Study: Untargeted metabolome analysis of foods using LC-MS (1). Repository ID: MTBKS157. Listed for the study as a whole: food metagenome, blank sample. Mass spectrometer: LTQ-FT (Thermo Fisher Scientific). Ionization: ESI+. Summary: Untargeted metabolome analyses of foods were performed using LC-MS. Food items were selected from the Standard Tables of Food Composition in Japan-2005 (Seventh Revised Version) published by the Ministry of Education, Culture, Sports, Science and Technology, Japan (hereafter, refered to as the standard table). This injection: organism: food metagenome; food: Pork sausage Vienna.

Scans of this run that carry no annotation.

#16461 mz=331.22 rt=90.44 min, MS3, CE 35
"161.641","135";"176.947","380";"241.817","1000";"284.420","347";"301.352","127"

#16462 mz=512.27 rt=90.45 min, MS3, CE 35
"217.906","150";"227.084","196";"286.222","140";"293.249","119";"399.242","814";"427.194","1000";"444.263","141";"468.161","109";"484.099","236";"494.277","133"

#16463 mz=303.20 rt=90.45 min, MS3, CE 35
"190.048","28";"218.120","1000";"220.172","59"

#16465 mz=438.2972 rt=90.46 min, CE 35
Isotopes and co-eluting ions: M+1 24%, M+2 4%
"266.326","49";"284.296","262";"395.154","29";"420.302","1000"

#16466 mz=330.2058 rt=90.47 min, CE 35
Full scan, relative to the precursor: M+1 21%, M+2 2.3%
"135.016","281";"139.986","57";"159.091","50";"208.147","542";"211.113","48";"229.137","147";"241.172","325";"243.242","46";"259.175","170";"300.280","1000"

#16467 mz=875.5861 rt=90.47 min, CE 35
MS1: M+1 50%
"439.384","1000";"440.369","811";"542.246","113";"557.088","103";"576.058","103";"605.253","77";"689.745","102";"766.845","90";"831.502","106";"859.897","91"

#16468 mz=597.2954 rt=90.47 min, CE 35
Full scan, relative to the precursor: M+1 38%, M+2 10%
"218.149","90";"286.232","117";"303.348","318";"312.153","90";"338.285","35";"399.166","28";"427.323","58";"444.263","28";"484.352","46";"512.286","1000"

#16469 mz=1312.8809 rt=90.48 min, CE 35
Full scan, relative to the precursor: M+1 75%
"947.674","1000";"981.994","764"

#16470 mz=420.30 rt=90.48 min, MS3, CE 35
"266.307","1000"

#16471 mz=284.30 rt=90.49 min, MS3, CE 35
"82.868","21";"111.942","24";"123.144","41";"238.152","27";"240.364","127";"266.345","1000"

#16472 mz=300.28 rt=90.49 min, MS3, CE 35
"128.254","65";"140.047","104";"144.972","113";"168.163","72";"201.123","167";"210.895","375";"213.331","55";"229.027","1000"

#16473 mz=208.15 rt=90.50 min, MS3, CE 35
"71.929","292";"97.923","1000";"137.076","118";"165.914","44"

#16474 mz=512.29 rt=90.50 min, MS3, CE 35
"227.101","247";"286.170","204";"381.344","109";"390.293","127";"399.143","622";"409.102","117";"427.318","1000";"444.298","166";"484.426","281";"494.358","155"

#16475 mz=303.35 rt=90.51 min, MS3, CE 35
"190.233","37";"218.139","1000";"220.120","140"

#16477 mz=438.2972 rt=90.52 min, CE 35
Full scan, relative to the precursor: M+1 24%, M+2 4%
"284.323","294";"395.076","28";"420.269","1000"

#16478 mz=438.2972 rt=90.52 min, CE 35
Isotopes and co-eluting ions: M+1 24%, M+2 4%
"285.351","240";"396.259","30";"420.379","940";"421.309","1000"

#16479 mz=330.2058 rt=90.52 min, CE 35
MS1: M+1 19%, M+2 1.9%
"135.009","642";"177.071","113";"208.218","491";"215.079","86";"229.144","135";"241.138","411";"243.093","54";"259.222","230";"300.226","1000";"311.806","67"

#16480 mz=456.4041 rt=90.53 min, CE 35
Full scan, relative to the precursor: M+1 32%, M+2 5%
"295.202","205";"397.371","1000"

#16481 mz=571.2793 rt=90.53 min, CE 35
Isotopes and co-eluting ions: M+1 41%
"486.241","1000"

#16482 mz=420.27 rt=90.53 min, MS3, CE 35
"266.307","1000"

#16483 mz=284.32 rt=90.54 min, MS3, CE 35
"94.955","21";"97.076","46";"98.023","29";"240.193","113";"266.360","1000"

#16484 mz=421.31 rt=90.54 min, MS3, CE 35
"266.357","191";"267.363","1000"

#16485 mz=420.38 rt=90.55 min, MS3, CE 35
"266.313","1000";"267.371","78"

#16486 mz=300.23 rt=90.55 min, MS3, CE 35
"83.811","207";"89.667","197";"140.083","84";"154.289","137";"183.252","70";"203.609","154";"210.454","273";"211.183","669";"228.991","1000";"281.973","296"

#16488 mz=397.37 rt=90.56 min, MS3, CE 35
"123.175","53";"135.636","39";"150.829","25";"181.109","68";"277.271","51";"294.660","208";"295.299","1000";"313.382","36"

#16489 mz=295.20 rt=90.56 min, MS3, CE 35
"94.872","623";"96.996","813";"137.165","1000";"142.644","322";"165.288","406";"212.838","255"

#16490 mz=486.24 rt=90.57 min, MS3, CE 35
"229.025","76";"284.049","33";"310.094","59";"319.101","41";"326.137","29";"336.242","96";"345.245","22";"373.220","389";"401.132","1000";"458.277","469"

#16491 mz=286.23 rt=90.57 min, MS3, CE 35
"134.969","270";"173.149","88";"188.979","64";"201.058","1000";"215.267","50"

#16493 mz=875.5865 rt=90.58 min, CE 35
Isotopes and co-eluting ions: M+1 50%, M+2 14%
"420.401","159";"437.768","71";"438.391","1000";"789.445","37"

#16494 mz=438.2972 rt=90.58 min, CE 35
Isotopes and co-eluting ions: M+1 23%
"266.325","36";"267.301","24";"285.346","156";"420.320","1000";"421.308","580"

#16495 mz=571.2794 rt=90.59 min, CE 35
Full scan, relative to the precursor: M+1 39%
"486.268","1000"

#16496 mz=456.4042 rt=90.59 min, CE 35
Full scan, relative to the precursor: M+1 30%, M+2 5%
"137.097","21";"144.051","30";"277.317","33";"295.193","252";"313.321","39";"397.302","1000"

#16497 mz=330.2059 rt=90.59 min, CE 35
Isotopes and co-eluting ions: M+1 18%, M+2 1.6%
"135.019","262";"154.150","63";"159.047","53";"208.195","420";"229.027","110";"241.083","253";"259.210","188";"261.283","63";"300.179","1000";"312.289","107"

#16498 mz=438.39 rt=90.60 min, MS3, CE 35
"266.336","42";"284.378","205";"364.231","26";"395.293","21";"420.288","1000"

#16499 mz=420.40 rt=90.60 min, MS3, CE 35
"129.402","407";"266.320","1000"

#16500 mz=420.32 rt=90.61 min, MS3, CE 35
"266.282","1000"

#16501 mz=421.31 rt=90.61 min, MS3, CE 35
"266.355","215";"267.309","1000"

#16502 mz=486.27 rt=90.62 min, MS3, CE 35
"192.165","28";"229.052","90";"284.156","26";"310.266","65";"336.267","89";"345.069","30";"373.217","362";"401.135","1000";"458.322","490";"468.269","47"

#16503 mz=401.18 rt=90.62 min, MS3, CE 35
"355.196","102";"373.055","1000"

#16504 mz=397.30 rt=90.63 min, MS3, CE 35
"123.031","46";"125.197","62";"179.188","86";"277.023","245";"295.138","1000"

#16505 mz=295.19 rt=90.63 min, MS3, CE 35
"122.861","125";"136.574","207";"150.582","141";"167.166","1000";"180.777","968";"277.222","538"

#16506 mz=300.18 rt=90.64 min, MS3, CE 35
"140.064","280";"154.287","260";"162.931","49";"167.962","163";"183.166","326";"211.200","246";"229.110","1000";"243.665","68";"272.459","92"

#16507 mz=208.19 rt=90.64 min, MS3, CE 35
"69.977","46";"71.885","74";"94.686","113";"98.001","1000"

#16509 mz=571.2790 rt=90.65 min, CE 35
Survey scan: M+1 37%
"486.250","1000"

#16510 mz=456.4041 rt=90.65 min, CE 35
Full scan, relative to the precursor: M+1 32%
"277.165","70";"295.275","291";"397.320","1000"

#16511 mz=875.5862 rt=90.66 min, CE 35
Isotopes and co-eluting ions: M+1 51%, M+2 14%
"420.375","80";"438.223","1000"

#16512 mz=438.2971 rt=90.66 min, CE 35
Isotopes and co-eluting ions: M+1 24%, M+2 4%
"420.378","1000";"421.341","357"

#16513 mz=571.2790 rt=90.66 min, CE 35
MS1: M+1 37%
"486.237","1000";"487.243","437"

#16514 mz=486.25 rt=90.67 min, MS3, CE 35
"229.010","91";"310.174","65";"319.158","35";"326.249","29";"336.306","97";"345.250","34";"373.131","384";"401.127","1000";"458.291","437";"468.333","58"

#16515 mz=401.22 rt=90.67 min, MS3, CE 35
"311.153","111";"355.237","61";"373.216","1000"

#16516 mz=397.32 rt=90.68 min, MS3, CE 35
"125.178","97";"153.037","65";"162.079","95";"165.026","71";"192.482","99";"194.464","106";"277.182","527";"295.143","1000";"313.289","109";"354.032","247"

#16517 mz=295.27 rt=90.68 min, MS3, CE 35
"110.721","1000";"123.140","432";"124.544","972";"181.011","348"

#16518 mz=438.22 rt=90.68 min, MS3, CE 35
"266.418","62";"284.279","172";"395.055","21";"419.790","27";"420.391","1000"

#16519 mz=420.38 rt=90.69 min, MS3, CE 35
"266.291","1000"

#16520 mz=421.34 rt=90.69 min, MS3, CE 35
"266.340","226";"267.311","1000"

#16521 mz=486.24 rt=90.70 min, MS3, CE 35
"229.066","56";"310.208","151";"319.213","56";"326.086","48";"336.194","57";"345.230","45";"373.215","480";"401.124","1000";"458.314","400";"468.263","73"

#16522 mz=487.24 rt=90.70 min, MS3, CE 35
"192.067","41";"311.200","78";"336.268","48";"337.260","54";"373.223","190";"374.147","312";"401.063","298";"402.132","1000";"459.385","400";"469.348","60"

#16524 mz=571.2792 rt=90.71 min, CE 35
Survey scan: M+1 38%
"486.245","1000";"487.254","339"

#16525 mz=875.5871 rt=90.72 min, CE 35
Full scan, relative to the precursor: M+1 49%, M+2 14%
"364.199","22";"420.308","183";"438.298","1000";"590.512","47";"660.377","29"

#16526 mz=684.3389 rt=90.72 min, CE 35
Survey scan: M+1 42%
"486.315","237";"571.289","1000"
